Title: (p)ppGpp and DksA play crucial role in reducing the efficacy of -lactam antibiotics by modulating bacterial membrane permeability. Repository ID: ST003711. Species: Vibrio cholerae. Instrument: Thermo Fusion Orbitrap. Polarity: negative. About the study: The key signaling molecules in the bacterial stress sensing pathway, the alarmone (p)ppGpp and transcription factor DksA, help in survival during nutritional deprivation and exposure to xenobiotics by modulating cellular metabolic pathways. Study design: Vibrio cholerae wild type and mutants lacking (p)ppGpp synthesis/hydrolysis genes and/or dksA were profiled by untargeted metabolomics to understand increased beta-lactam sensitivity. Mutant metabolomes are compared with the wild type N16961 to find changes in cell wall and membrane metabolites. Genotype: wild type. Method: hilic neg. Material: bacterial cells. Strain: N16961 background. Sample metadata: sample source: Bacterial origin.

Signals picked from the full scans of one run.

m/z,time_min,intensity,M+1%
845.6489,2.09,2.0e4,-
129.0192,2.09,1.8e4,-
159.0662,2.09,1.2e4,-
839.7540,2.09,1.1e4,-
75.0086,2.12,4.6e4,-
116.0351,2.12,3.5e4,-
102.0195,2.12,2.4e4,-
88.0038,2.12,2.2e4,-
173.0819,2.12,1.9e4,-
100.0038,2.12,1.8e4,-
158.0822,2.12,1.7e4,-
145.0869,2.12,1.4e4,-
131.0712,2.12,1.3e4,-
137.0243,2.12,1.3e4,-
505.9673,2.12,1.1e4,-
171.0661,2.12,1.0e4,-
112.0402,2.12,9.4e3,-
190.0179,2.15,3.3e4,-
146.8666,2.15,2.5e4,-
142.0508,2.15,2.5e4,-
130.8890,2.15,1.7e4,-
128.8920,2.15,1.7e4,-
144.0665,2.15,1.6e4,-
297.2437,2.15,1.2e4,-
213.1861,2.15,1.1e4,-
185.0819,2.15,1.1e4,-
526.2110,2.15,9.8e3,-
241.1195,2.15,9.1e3,-
151.0399,2.15,7.9e3,-
114.8940,2.15,7.6e3,-
157.0505,2.15,7.2e3,-
113.0606,2.15,6.1e3,-
112.9991,2.15,5.8e3,-
194.9059,2.18,3.8e4,-
115.9205,2.18,3.3e4,-
166.8348,2.18,3.1e4,-
164.8378,2.18,2.8e4,-
222.9681,2.18,2.6e4,-
186.8285,2.18,2.6e4,-
166.8366,2.18,2.1e4,-
300.1930,2.18,2.1e4,-
227.1038,2.18,1.9e4,-
171.0298,2.18,1.9e4,-
245.0603,2.18,1.5e4,-
338.6889,2.18,1.4e4,-
199.0725,2.18,1.3e4,-
263.0442,2.18,1.3e4,-
336.1698,2.18,1.2e4,-
130.9572,2.18,1.2e4,-
158.8466,2.18,1.1e4,-
138.8899,2.18,1.0e4,-
232.1192,2.18,1.0e4,-
185.1547,2.18,9.8e3,-
83.0136,2.18,9.5e3,-
117.0555,2.18,9.1e3,-
187.0611,2.18,8.6e3,-
161.8422,2.18,7.5e3,-
286.0715,2.18,7.3e3,-
257.2399,2.18,6.9e3,-
123.0198,2.18,6.4e3,-
336.6915,2.21,4.9e4,-
137.8917,2.21,4.4e4,-
480.5621,2.21,4.2e4,-
318.7202,2.21,4.0e4,-
484.5567,2.21,3.7e4,-
329.1104,2.21,3.6e4,-
558.4893,2.21,3.3e4,-
314.7260,2.21,2.9e4,-
410.6241,2.21,2.8e4,-
242.7903,2.21,2.8e4,-
78.0347,2.21,2.6e4,-
404.6325,2.21,2.5e4,-
554.4947,2.21,2.4e4,-
424.2472,2.21,2.2e4,-
262.7591,2.21,2.2e4,-
706.3546,2.21,2.1e4,-
704.3573,2.21,1.9e4,-
632.4220,2.21,1.9e4,-
486.5540,2.21,1.9e4,-
114.9339,2.21,1.8e4,-
293.0548,2.21,1.8e4,-
478.5650,2.21,1.8e4,-
325.0886,2.21,1.7e4,-
123.0216,2.21,1.7e4,-
708.3519,2.21,1.6e4,-
329.1528,2.21,1.5e4,-
320.7174,2.21,1.4e4,-
168.8575,2.21,1.4e4,-
282.2521,2.21,1.4e4,-
244.7875,2.21,1.4e4,-
292.0709,2.21,1.3e4,-
135.9709,2.21,1.3e4,-
166.8605,2.21,1.2e4,-
199.0014,2.21,1.1e4,-
325.0796,2.21,9.2e3,-
155.9110,2.21,8.7e3,-
302.7462,2.21,8.1e3,-
470.5799,2.21,8.0e3,-
160.8436,2.21,7.1e3,-
193.8156,2.21,6.8e3,-
